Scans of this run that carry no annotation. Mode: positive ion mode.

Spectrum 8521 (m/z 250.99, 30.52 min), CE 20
m/z 196.97 <45>  223.98 <85>  241.99 <100>  251.00 <52>.

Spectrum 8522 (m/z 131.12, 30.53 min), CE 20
m/z 86.10 <100>  131.12 <41>.

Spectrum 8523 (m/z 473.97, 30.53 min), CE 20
m/z 464.96 <62>  473.96 <100>.

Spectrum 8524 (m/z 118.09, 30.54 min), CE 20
m/z 72.08 <100>.

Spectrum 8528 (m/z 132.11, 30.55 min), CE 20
m/z 86.10 <100>.

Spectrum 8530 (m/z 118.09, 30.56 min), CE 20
m/z 72.08 <100>.

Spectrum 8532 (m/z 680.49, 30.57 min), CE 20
m/z 607.40 <18>  663.46 <100>  664.46 <58>  665.47 <16>.

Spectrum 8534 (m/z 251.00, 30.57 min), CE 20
m/z 196.97 <53>  223.98 <82>  241.99 <100>  250.99 <54>.

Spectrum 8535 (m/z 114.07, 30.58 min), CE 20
m/z 70.07 <68>  114.07 <100>.

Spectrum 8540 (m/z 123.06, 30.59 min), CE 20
m/z 122.10 <100>.

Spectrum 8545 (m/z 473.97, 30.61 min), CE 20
m/z 464.96 <68>  473.97 <100>.

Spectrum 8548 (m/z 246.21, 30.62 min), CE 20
m/z 246.21 <100>.

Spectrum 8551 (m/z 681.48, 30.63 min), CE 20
m/z 607.40 <25>  663.46 <100>  664.47 <47>  665.48 <18>.

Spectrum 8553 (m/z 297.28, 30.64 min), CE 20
m/z 95.09 <100>.

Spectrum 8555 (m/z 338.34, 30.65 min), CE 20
m/z 90.06 <100>  338.35 <82>.

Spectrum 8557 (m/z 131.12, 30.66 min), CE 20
m/z 86.10 <100>  131.12 <29>.

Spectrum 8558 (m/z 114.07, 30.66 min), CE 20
m/z 70.07 <100>  114.07 <73>.

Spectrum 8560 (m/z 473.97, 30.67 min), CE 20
m/z 464.96 <98>  473.97 <100>.

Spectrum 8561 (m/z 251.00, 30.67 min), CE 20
m/z 196.97 <60>  223.98 <100>  241.99 <81>  250.99 <49>.

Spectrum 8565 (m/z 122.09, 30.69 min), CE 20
m/z 122.10 <100>.

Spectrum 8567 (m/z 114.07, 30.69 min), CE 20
m/z 70.07 <99>  114.07 <100>.

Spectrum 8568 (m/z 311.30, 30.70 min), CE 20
m/z 91.06 <100>  297.28 <48>.

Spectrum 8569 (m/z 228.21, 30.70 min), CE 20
m/z 81.07 <33>  95.09 <100>  109.11 <41>.

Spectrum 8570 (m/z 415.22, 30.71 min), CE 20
m/z 119.09 <100>.

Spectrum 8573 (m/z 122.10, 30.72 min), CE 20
m/z 122.10 <100>.

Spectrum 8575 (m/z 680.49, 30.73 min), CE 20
m/z 607.40 <19>  608.40 <11>  663.46 <100>  664.46 <49>.

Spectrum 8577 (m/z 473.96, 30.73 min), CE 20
m/z 464.96 <88>  473.96 <100>.

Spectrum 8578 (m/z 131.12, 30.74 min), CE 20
m/z 86.10 <100>.

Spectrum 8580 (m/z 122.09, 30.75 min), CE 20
m/z 122.10 <100>.

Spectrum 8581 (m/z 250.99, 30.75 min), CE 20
m/z 196.97 <69>  223.98 <100>  241.99 <85>  250.99 <54>.

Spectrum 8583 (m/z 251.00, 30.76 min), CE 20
m/z 196.97 <53>  223.98 <100>  241.99 <74>  250.99 <61>.

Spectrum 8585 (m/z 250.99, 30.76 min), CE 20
m/z 196.97 <70>  223.98 <100>  241.99 <87>  250.99 <51>.

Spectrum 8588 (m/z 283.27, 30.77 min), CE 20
m/z 282.11 <100>.

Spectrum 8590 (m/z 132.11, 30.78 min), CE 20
m/z 86.10 <100>.

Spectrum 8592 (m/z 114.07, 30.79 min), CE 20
m/z 70.07 <100>.

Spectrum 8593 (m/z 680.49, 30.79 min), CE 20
m/z 607.40 <21>  608.40 <14>  663.46 <100>  664.47 <53>  665.47 <14>.

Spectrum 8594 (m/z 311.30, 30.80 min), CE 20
m/z 91.06 <100>  95.09 <32>  311.21 <37>.

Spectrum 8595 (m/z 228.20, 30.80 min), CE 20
m/z 81.07 <43>  95.09 <100>  109.10 <63>.

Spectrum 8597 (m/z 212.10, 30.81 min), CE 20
m/z 212.10 <100>.

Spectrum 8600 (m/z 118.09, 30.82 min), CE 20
m/z 72.08 <100>.

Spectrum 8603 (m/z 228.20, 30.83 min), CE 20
m/z 81.07 <41>  83.09 <33>  95.09 <100>  109.11 <72>.

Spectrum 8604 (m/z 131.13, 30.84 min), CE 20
m/z 86.10 <100>  131.12 <33>.

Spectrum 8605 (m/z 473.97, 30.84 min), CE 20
m/z 464.96 <73>  473.97 <100>.

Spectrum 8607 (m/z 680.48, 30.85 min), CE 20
m/z 607.40 <13>  608.41 <10>  663.46 <100>  664.46 <44>  665.47 <12>.

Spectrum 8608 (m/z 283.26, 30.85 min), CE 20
m/z 282.10 <100>.

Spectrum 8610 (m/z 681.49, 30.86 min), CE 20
m/z 607.41 <22>  608.40 <12>  663.46 <100>  664.46 <48>  665.47 <16>.

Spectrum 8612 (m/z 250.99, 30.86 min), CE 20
m/z 196.97 <65>  223.98 <78>  241.99 <100>  250.99 <39>.

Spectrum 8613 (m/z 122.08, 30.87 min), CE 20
m/z 122.10 <100>.

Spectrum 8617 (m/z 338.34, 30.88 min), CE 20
m/z 90.06 <100>.

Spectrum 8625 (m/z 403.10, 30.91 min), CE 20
m/z 403.10 <100>.

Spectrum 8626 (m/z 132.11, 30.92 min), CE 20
m/z 86.10 <100>.

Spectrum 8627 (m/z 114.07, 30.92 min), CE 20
m/z 70.07 <100>  114.07 <66>.

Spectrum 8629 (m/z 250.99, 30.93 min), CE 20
m/z 196.97 <60>  223.98 <82>  241.99 <100>  250.99 <53>.

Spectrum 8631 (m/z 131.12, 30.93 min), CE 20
m/z 86.10 <100>.

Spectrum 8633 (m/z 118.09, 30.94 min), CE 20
m/z 72.08 <100>.

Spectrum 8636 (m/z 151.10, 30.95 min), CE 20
m/z 150.10 <100>.

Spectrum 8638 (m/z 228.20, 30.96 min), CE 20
m/z 69.07 <39>  81.07 <59>  95.09 <100>  97.11 <41>  109.11 <47>.

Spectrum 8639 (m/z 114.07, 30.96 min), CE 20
m/z 70.07 <100>  114.07 <97>.

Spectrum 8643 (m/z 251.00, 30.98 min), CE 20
m/z 196.97 <63>  223.98 <100>  241.99 <90>  250.99 <53>.

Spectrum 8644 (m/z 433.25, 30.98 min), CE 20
m/z 119.09 <100>  135.09 <53>  415.22 <45>  416.23 <16>.

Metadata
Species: Homo sapiens
MS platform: Bruker Impact II QqTOF
Preparation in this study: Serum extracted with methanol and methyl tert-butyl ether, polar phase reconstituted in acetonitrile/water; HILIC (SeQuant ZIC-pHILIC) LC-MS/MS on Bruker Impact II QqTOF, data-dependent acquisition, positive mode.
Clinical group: compensated NAFLD-related cirrhosis
Material: serum
Method: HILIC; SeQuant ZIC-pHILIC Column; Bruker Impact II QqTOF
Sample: chromatography: HILIC; SeQuant ZIC-pHILIC Column
Project: Cirrhosis-related metabolomics study
